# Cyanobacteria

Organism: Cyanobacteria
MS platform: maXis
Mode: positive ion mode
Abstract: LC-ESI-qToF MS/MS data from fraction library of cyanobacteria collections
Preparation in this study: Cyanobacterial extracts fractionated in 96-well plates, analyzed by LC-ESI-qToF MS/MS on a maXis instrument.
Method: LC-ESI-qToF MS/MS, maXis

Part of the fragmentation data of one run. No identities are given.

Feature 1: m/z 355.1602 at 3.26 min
[(91.0535, 246)  (105.0712, 151)  (119.0835, 159)  (167.1790, 156)  (180.9961, 167)  (207.1414, 164)  (223.1215, 220)  (224.1195, 170)  (248.1151, 983)  (250.1373, 162)  (261.1259, 162)  (324.1227, 164)  (338.1641, 999)  (339.1666, 276)]

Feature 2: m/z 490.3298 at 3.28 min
[(203.1005, 134)  (207.1386, 128)  (234.1342, 124)  (269.1388, 136)  (288.9151, 129)  (304.1221, 141)  (311.2452, 124)  (386.2884, 337)  (416.2979, 559)  (454.3455, 116)  (456.3669, 521)  (457.3799, 156)  (472.3610, 999)  (473.3680, 438)]

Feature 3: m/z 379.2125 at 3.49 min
[(119.0929, 335)  (143.0722, 302)  (183.1178, 324)  (197.0205, 313)  (202.1384, 378)  (247.1116, 297)  (249.0774, 286)  (259.0104, 405)  (271.0973, 313)  (312.9149, 313)  (343.2059, 297)  (345.1335, 367)  (376.2125, 373)  (377.2292, 999)]

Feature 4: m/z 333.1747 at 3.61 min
[(150.0529, 168)  (197.9791, 168)  (222.0453, 147)  (225.0840, 155)  (257.0550, 521)  (264.9288, 177)  (286.8852, 149)  (294.7740, 291)  (297.1882, 234)  (303.1613, 149)  (313.1740, 220)  (320.1713, 149)  (331.1400, 160)  (331.1869, 999)]

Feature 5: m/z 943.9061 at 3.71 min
[(287.1282, 696)  (299.1649, 878)  (449.2243, 727)  (584.5325, 954)  (592.7472, 772)  (744.3736, 818)  (789.3707, 832)  (801.3389, 742)  (804.6669, 938)  (819.0101, 681)  (819.1639, 863)  (833.5776, 757)  (856.6949, 999)  (859.1844, 681)]

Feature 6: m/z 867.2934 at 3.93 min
[(189.0862, 47)  (246.1051, 49)  (379.1786, 53)  (437.1930, 117)  (453.1678, 999)  (454.1755, 174)  (455.1698, 127)  (480.8290, 56)  (501.2546, 49)  (635.3171, 48)  (643.7689, 59)  (648.7076, 53)  (744.7206, 48)  (809.2350, 52)]

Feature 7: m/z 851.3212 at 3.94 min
[(161.0518, 79)  (300.1987, 83)  (323.2028, 68)  (405.3247, 65)  (437.1925, 999)  (438.1976, 580)  (440.2082, 107)  (455.1824, 75)  (531.7972, 63)  (590.5058, 73)  (711.4290, 65)  (724.3193, 66)  (744.7053, 63)  (808.0048, 172)]

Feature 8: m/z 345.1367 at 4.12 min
[(74.9161, 820)  (155.0807, 874)  (164.0793, 999)  (195.1364, 839)  (211.9649, 874)  (212.0489, 999)  (221.0794, 820)  (221.1771, 927)  (225.0243, 802)  (269.1247, 802)  (271.1307, 785)  (280.1452, 802)  (285.9251, 874)  (286.1540, 874)]

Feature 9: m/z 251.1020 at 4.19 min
[(47.0137, 293)  (147.1148, 330)  (152.9423, 273)  (162.9720, 278)  (179.9701, 293)  (185.1302, 293)  (211.1023, 350)  (226.0647, 324)  (233.0645, 299)  (234.9441, 330)  (242.1276, 278)  (247.1681, 309)  (249.1090, 314)  (249.1491, 999)]

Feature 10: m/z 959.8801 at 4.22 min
[(221.9771, 830)  (249.1372, 769)  (273.1332, 953)  (421.0917, 691)  (460.0210, 738)  (551.3066, 676)  (701.1392, 661)  (765.7314, 753)  (817.3812, 999)  (820.1378, 891)  (820.3317, 691)  (851.2847, 860)  (899.3350, 815)  (900.1888, 738)]

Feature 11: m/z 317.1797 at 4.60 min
[(67.0390, 350)  (109.0232, 387)  (162.9745, 987)  (169.1242, 337)  (203.1218, 343)  (205.0925, 331)  (254.2021, 506)  (259.2061, 343)  (273.2086, 437)  (277.2147, 562)  (298.2139, 400)  (299.1928, 993)  (315.1924, 693)  (315.2194, 999)]

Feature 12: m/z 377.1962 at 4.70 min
[(189.0895, 184)  (235.1311, 999)  (236.1357, 286)  (237.1396, 80)  (290.1865, 406)  (307.1924, 107)  (329.1699, 92)  (330.1411, 89)  (331.1862, 263)  (333.1739, 142)  (345.2002, 76)  (351.1774, 78)  (359.2173, 226)  (375.2165, 155)]

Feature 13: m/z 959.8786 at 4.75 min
[(167.0402, 796)  (339.1986, 796)  (357.9608, 812)  (551.4894, 890)  (655.3666, 765)  (663.6729, 718)  (713.9901, 718)  (719.5056, 906)  (762.1668, 781)  (827.3253, 749)  (874.8099, 796)  (884.6932, 999)  (912.2756, 874)  (957.9899, 796)]

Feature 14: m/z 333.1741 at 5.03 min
[(121.0823, 53)  (151.1326, 50)  (157.1057, 43)  (205.1186, 62)  (207.1041, 70)  (219.1008, 44)  (245.1503, 65)  (246.1590, 999)  (247.1609, 229)  (271.1596, 54)  (278.1496, 100)  (313.1734, 43)  (316.2067, 42)  (331.1863, 124)]

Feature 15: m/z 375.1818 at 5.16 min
[(234.1554, 344)  (235.1301, 999)  (281.0989, 205)  (287.0876, 171)  (288.1639, 300)  (290.1887, 221)  (301.1787, 205)  (331.1586, 221)  (332.1874, 256)  (337.1302, 177)  (349.1637, 196)  (355.1555, 174)  (357.2002, 190)  (373.2021, 256)]

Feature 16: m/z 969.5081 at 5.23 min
[(211.0668, 179)  (229.0786, 122)  (251.0956, 122)  (269.1083, 136)  (291.1234, 449)  (309.1386, 170)  (331.1575, 999)  (332.1619, 206)  (349.1675, 721)  (350.1701, 218)  (367.1788, 271)  (641.3660, 223)  (660.3811, 141)  (665.3940, 128)]

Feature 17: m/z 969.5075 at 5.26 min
[(223.0630, 156)  (241.0739, 152)  (251.0934, 235)  (291.1249, 253)  (309.1416, 145)  (331.1573, 999)  (332.1631, 218)  (349.1689, 825)  (350.1721, 145)  (355.1847, 173)  (367.1819, 145)  (423.2003, 138)  (543.3018, 132)  (641.3681, 138)]

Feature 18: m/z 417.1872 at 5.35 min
[(167.0685, 113)  (179.0655, 161)  (207.0965, 133)  (219.1009, 999)  (220.1007, 214)  (221.1069, 103)  (233.1162, 114)  (245.1136, 742)  (246.1142, 122)  (313.1753, 147)  (331.1610, 205)  (349.1703, 139)  (371.1829, 306)  (399.1512, 104)]

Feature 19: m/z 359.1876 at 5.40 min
[(164.9525, 206)  (193.0931, 339)  (234.1505, 269)  (279.1965, 234)  (297.1838, 244)  (311.1580, 590)  (313.1651, 213)  (313.2250, 217)  (325.1770, 307)  (328.2607, 237)  (339.1908, 342)  (342.2369, 346)  (357.1447, 244)  (357.2073, 999)]

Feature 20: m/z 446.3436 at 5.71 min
[(122.9757, 771)  (144.1020, 981)  (159.1151, 876)  (203.1106, 771)  (257.1275, 876)  (264.9551, 999)  (265.1010, 771)  (287.1250, 789)  (294.1528, 859)  (304.9110, 964)  (315.0812, 771)  (331.1924, 841)  (368.3390, 911)  (423.2026, 876)]

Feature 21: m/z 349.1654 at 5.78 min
[(65.9014, 322)  (109.1022, 309)  (148.0966, 342)  (158.9619, 496)  (161.0997, 342)  (193.1298, 348)  (235.0989, 335)  (235.1287, 921)  (244.1264, 361)  (250.8148, 335)  (257.1049, 541)  (320.8971, 374)  (347.1811, 438)  (347.2236, 999)]

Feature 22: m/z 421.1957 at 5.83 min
[(175.0718, 729)  (179.0680, 442)  (219.0968, 655)  (233.1163, 458)  (285.0174, 516)  (286.1567, 622)  (291.0814, 614)  (296.1635, 500)  (321.1470, 999)  (322.1765, 475)  (352.7901, 475)  (354.1560, 475)  (373.1994, 860)  (419.2263, 565)]

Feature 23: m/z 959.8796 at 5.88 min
[(157.1026, 711)  (249.0682, 726)  (327.2229, 741)  (379.2280, 711)  (393.2346, 999)  (418.3148, 726)  (421.9051, 772)  (472.8186, 923)  (569.1151, 772)  (650.3059, 772)  (651.4028, 847)  (845.3540, 787)  (894.0364, 741)  (901.0314, 741)]

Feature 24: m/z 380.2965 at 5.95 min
[(105.0692, 528)  (122.0964, 516)  (153.0622, 561)  (173.0594, 606)  (223.0610, 505)  (223.1324, 505)  (246.1271, 595)  (271.1238, 528)  (284.1072, 707)  (309.2437, 999)  (321.1197, 595)  (335.1997, 550)  (341.0543, 528)  (363.2563, 550)]

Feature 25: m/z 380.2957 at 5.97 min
[(133.1002, 375)  (138.0694, 390)  (157.1077, 436)  (165.1316, 338)  (296.1651, 345)  (309.2399, 548)  (310.2462, 609)  (318.2441, 398)  (319.2569, 421)  (323.0094, 368)  (332.1855, 428)  (333.1830, 398)  (351.1879, 466)  (378.2324, 999)]

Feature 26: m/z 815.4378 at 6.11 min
[(267.2018, 682)  (347.6532, 791)  (351.2103, 621)  (379.2527, 658)  (413.2427, 780)  (419.2390, 852)  (433.2487, 767)  (443.2401, 731)  (461.2432, 718)  (595.7073, 609)  (681.8258, 645)  (720.7236, 731)  (771.9357, 621)  (813.5049, 999)]

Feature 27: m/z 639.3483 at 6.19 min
[(142.0766, 583)  (227.0985, 524)  (277.1782, 554)  (307.1917, 623)  (326.9171, 524)  (327.2122, 544)  (361.2325, 999)  (365.0531, 564)  (376.2273, 623)  (392.8270, 554)  (526.2072, 564)  (555.4558, 583)  (634.4551, 682)  (637.3832, 564)]

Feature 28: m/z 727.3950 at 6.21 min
[(135.0524, 730)  (165.0906, 704)  (293.1257, 794)  (341.2544, 666)  (361.2359, 999)  (362.2334, 871)  (420.2303, 653)  (427.2479, 896)  (436.0703, 743)  (495.1768, 666)  (540.6929, 794)  (593.8184, 769)  (654.7854, 679)  (683.5316, 769)]

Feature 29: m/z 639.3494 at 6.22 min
[(185.0786, 810)  (274.1305, 773)  (295.1261, 867)  (297.2398, 791)  (440.1867, 961)  (447.8835, 999)  (480.8596, 886)  (488.7442, 867)  (503.2399, 886)  (535.2450, 810)  (541.8321, 848)  (571.8296, 905)  (581.2307, 867)  (591.1923, 829)]

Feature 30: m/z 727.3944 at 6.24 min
[(109.0315, 694)  (185.0624, 944)  (276.1583, 736)  (361.2172, 694)  (371.1660, 999)  (494.2560, 722)  (533.4414, 722)  (550.3677, 708)  (663.1603, 749)  (666.1008, 749)  (676.6946, 736)  (696.3928, 749)  (724.3743, 708)  (725.4081, 708)]

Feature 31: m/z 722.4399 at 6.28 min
[(169.0968, 876)  (186.1336, 769)  (201.0843, 722)  (291.2475, 707)  (358.1451, 799)  (361.2445, 999)  (385.1479, 646)  (593.0668, 784)  (625.7308, 661)  (627.2504, 738)  (634.4246, 661)  (647.7500, 861)  (657.4266, 907)  (703.3706, 707)]

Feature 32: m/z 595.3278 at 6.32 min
[(136.0768, 577)  (170.0844, 511)  (229.1156, 577)  (243.1321, 732)  (281.1156, 533)  (301.1407, 655)  (319.2318, 533)  (322.1941, 566)  (328.1561, 611)  (331.1813, 744)  (385.0503, 511)  (509.2703, 999)  (510.2649, 577)  (552.5413, 521)]

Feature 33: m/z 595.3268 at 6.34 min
[(202.0820, 598)  (226.9575, 461)  (295.2083, 461)  (315.1891, 990)  (371.8156, 696)  (375.1980, 470)  (423.9929, 470)  (470.2375, 490)  (473.3641, 509)  (495.3232, 539)  (509.2750, 999)  (510.2719, 862)  (554.8647, 529)  (592.4273, 725)]

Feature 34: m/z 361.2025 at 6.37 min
[(179.0147, 260)  (191.0677, 292)  (195.1227, 211)  (203.0794, 203)  (216.1073, 276)  (216.1500, 195)  (217.1169, 199)  (223.1334, 211)  (231.0936, 362)  (235.1287, 280)  (238.0842, 292)  (245.1168, 252)  (341.2075, 353)  (359.2204, 999)]

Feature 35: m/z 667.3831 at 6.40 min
[(209.0854, 132)  (227.0995, 142)  (239.0960, 999)  (240.1008, 144)  (241.1062, 167)  (257.1042, 430)  (275.1133, 136)  (335.1886, 803)  (353.1995, 653)  (354.2032, 156)  (372.2162, 150)  (535.3298, 149)  (631.4221, 129)  (664.4632, 155)]

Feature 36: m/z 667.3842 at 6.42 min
[(239.0937, 999)  (240.0992, 133)  (257.1057, 470)  (275.1178, 192)  (335.1887, 395)  (336.1960, 161)  (351.1814, 171)  (353.2008, 535)  (354.1994, 145)  (371.2061, 328)  (372.2066, 159)  (535.3253, 190)  (663.4529, 140)  (664.4716, 210)]

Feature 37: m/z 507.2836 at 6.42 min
[(115.0805, 373)  (142.0623, 361)  (147.0810, 355)  (155.0675, 520)  (183.1008, 313)  (195.0309, 331)  (240.0939, 284)  (243.1188, 408)  (260.1204, 367)  (289.1555, 319)  (327.2122, 302)  (421.2195, 999)  (479.2376, 325)  (505.1801, 373)]

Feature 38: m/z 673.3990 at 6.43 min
[(187.0654, 128)  (191.0680, 143)  (233.1132, 93)  (235.1296, 335)  (239.1079, 93)  (257.1094, 349)  (337.2334, 324)  (338.1985, 98)  (338.2407, 98)  (341.2076, 247)  (359.2169, 999)  (360.2197, 367)  (361.2327, 307)  (502.3431, 103)]

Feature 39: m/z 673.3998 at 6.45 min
[(191.0639, 84)  (208.1053, 67)  (235.1301, 96)  (257.1130, 506)  (258.1231, 69)  (333.2030, 97)  (337.2337, 233)  (341.2057, 176)  (342.2082, 104)  (359.2192, 999)  (360.2183, 218)  (361.2332, 191)  (362.2392, 76)  (375.2204, 67)]

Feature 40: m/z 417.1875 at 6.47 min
[(235.1310, 445)  (246.1216, 162)  (259.1310, 322)  (263.1562, 264)  (285.1461, 531)  (286.1463, 180)  (287.1668, 235)  (319.2245, 222)  (321.2374, 209)  (337.2365, 999)  (338.2415, 277)  (371.1843, 421)  (372.1834, 183)  (375.2153, 188)]

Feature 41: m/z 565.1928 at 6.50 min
[(140.9328, 295)  (158.9643, 274)  (168.8872, 274)  (359.2060, 336)  (360.1783, 269)  (463.2047, 393)  (493.2239, 274)  (521.2164, 787)  (521.2755, 507)  (536.2462, 450)  (538.2510, 305)  (550.2176, 999)  (551.2208, 430)  (563.3596, 321)]

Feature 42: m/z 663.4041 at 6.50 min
[(181.0550, 497)  (211.0610, 613)  (217.0961, 317)  (239.0981, 423)  (257.1006, 301)  (269.1117, 275)  (275.1219, 439)  (311.1640, 275)  (335.1862, 307)  (335.2287, 280)  (349.1696, 571)  (353.1981, 999)  (377.8272, 275)  (445.1873, 270)]

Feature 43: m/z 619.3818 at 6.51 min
[(177.0836, 860)  (202.0762, 691)  (297.1231, 691)  (335.1887, 691)  (350.9042, 738)  (387.2367, 706)  (391.2542, 691)  (392.8070, 830)  (456.8757, 814)  (457.0161, 706)  (486.8977, 706)  (524.8013, 999)  (552.3541, 768)  (610.2871, 799)]

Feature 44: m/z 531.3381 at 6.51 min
[(104.1165, 773)  (114.0556, 613)  (263.1563, 613)  (268.1656, 732)  (291.2237, 892)  (299.2129, 999)  (313.1264, 639)  (342.9774, 732)  (403.2231, 666)  (414.4844, 866)  (425.1657, 599)  (437.1100, 599)  (486.3444, 653)  (514.3342, 613)]

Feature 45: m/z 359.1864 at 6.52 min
[(135.0825, 393)  (145.0231, 539)  (169.1616, 353)  (201.1239, 346)  (217.0784, 493)  (220.9345, 366)  (229.0765, 366)  (245.1226, 406)  (257.1135, 746)  (339.1912, 353)  (341.2036, 999)  (342.2057, 440)  (356.2717, 366)  (357.2015, 599)]

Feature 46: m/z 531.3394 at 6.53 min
[(77.0678, 329)  (159.1150, 261)  (165.0932, 261)  (217.0815, 284)  (283.2591, 278)  (291.2375, 454)  (361.1576, 284)  (371.9154, 290)  (447.2604, 284)  (480.7551, 324)  (489.2330, 278)  (491.4500, 335)  (528.7443, 272)  (529.3705, 999)]

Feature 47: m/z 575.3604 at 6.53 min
[(173.0122, 650)  (177.1080, 793)  (193.1175, 745)  (234.1567, 650)  (235.1324, 650)  (236.9551, 999)  (349.0239, 666)  (369.2714, 650)  (403.1513, 650)  (443.2031, 666)  (458.8138, 666)  (505.1844, 713)  (508.3250, 697)  (554.1194, 840)]

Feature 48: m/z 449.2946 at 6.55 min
[(164.0693, 491)  (167.0817, 724)  (187.1126, 483)  (189.1275, 391)  (225.0842, 433)  (337.2325, 999)  (337.2693, 474)  (338.2448, 749)  (339.2426, 400)  (360.1333, 516)  (363.2223, 400)  (371.2057, 433)  (381.2711, 458)  (401.2194, 400)]

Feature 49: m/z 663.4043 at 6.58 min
[(184.0754, 548)  (211.0651, 999)  (229.0765, 838)  (239.0919, 720)  (247.1243, 666)  (275.1250, 612)  (301.2133, 548)  (307.1567, 591)  (311.2519, 602)  (317.2009, 612)  (335.1928, 666)  (515.0659, 548)  (583.6424, 612)  (661.2601, 978)]

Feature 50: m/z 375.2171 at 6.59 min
[(117.0749, 486)  (149.0601, 999)  (226.9544, 329)  (234.1608, 880)  (235.1280, 329)  (279.1527, 940)  (279.2298, 340)  (289.1786, 556)  (291.1483, 356)  (292.7612, 378)  (295.1638, 443)  (331.1891, 421)  (360.2284, 502)  (373.2087, 432)]

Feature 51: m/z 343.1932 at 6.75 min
[(157.1016, 357)  (159.1203, 357)  (160.0052, 337)  (167.0994, 344)  (173.1351, 575)  (182.1496, 344)  (216.1736, 417)  (244.2385, 344)  (280.1655, 337)  (301.2194, 602)  (309.2991, 344)  (341.1407, 351)  (341.2097, 999)  (341.2665, 536)]

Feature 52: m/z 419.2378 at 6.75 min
[(152.0788, 524)  (217.1296, 563)  (219.1365, 495)  (220.1483, 505)  (235.0318, 737)  (235.1264, 621)  (239.1505, 999)  (263.1596, 834)  (275.1670, 505)  (291.1323, 514)  (294.1560, 543)  (375.2137, 718)  (393.3954, 505)  (417.2535, 727)]

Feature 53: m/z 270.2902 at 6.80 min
[(105.0815, 796)  (127.8482, 782)  (128.9489, 753)  (160.8774, 796)  (170.0273, 724)  (173.1353, 738)  (179.1478, 840)  (186.0929, 767)  (215.1268, 869)  (219.1275, 898)  (221.1505, 883)  (226.1131, 724)  (229.2197, 999)  (253.1846, 782)]

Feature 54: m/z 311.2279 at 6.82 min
[(174.2082, 73)  (184.2240, 88)  (197.0794, 90)  (228.1508, 120)  (234.9402, 76)  (248.0170, 72)  (248.1330, 73)  (266.1551, 72)  (268.9290, 78)  (275.0018, 72)  (303.9939, 80)  (309.1384, 105)  (309.1825, 999)  (309.2955, 86)]

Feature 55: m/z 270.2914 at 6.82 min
[(91.0554, 763)  (103.9460, 763)  (141.8939, 944)  (149.1328, 817)  (178.9188, 908)  (179.0386, 654)  (206.9640, 690)  (216.9379, 745)  (220.0921, 854)  (223.1472, 781)  (230.9271, 635)  (232.9521, 763)  (237.1329, 999)  (257.8108, 654)]

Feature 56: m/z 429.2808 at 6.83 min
[(116.9953, 737)  (185.1329, 867)  (204.1188, 999)  (205.0897, 933)  (226.1007, 737)  (226.9555, 851)  (227.9572, 966)  (229.0796, 737)  (235.1355, 933)  (255.8999, 884)  (269.1478, 851)  (289.1318, 802)  (361.0291, 753)  (372.8143, 900)]

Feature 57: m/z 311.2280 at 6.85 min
[(78.9489, 80)  (109.1002, 91)  (125.9915, 94)  (189.1165, 80)  (198.7681, 88)  (203.1077, 80)  (255.1490, 81)  (271.2648, 81)  (279.2267, 87)  (293.2145, 83)  (293.2450, 115)  (309.1836, 999)  (309.2293, 122)  (309.2972, 139)]

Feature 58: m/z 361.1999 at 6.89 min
[(192.1081, 121)  (229.0839, 106)  (231.1347, 378)  (232.0839, 87)  (234.1451, 113)  (235.1340, 203)  (272.1751, 881)  (273.1762, 288)  (289.2061, 89)  (313.1761, 307)  (314.1804, 124)  (323.1949, 92)  (341.2077, 206)  (359.2167, 999)]

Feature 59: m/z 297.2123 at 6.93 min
[(119.0844, 551)  (137.0981, 551)  (145.0961, 973)  (149.0404, 666)  (187.0881, 576)  (219.1010, 653)  (222.9065, 627)  (232.9247, 551)  (249.1852, 909)  (257.2451, 564)  (274.0487, 564)  (274.0981, 564)  (279.2266, 999)  (288.7731, 820)]

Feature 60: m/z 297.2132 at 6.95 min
[(119.0844, 638)  (163.1460, 999)  (193.1203, 590)  (203.0509, 614)  (219.2012, 554)  (222.0751, 662)  (223.0611, 590)  (231.1812, 819)  (237.1053, 590)  (249.1816, 542)  (264.0453, 759)  (266.1681, 614)  (275.1273, 650)  (279.2333, 746)]
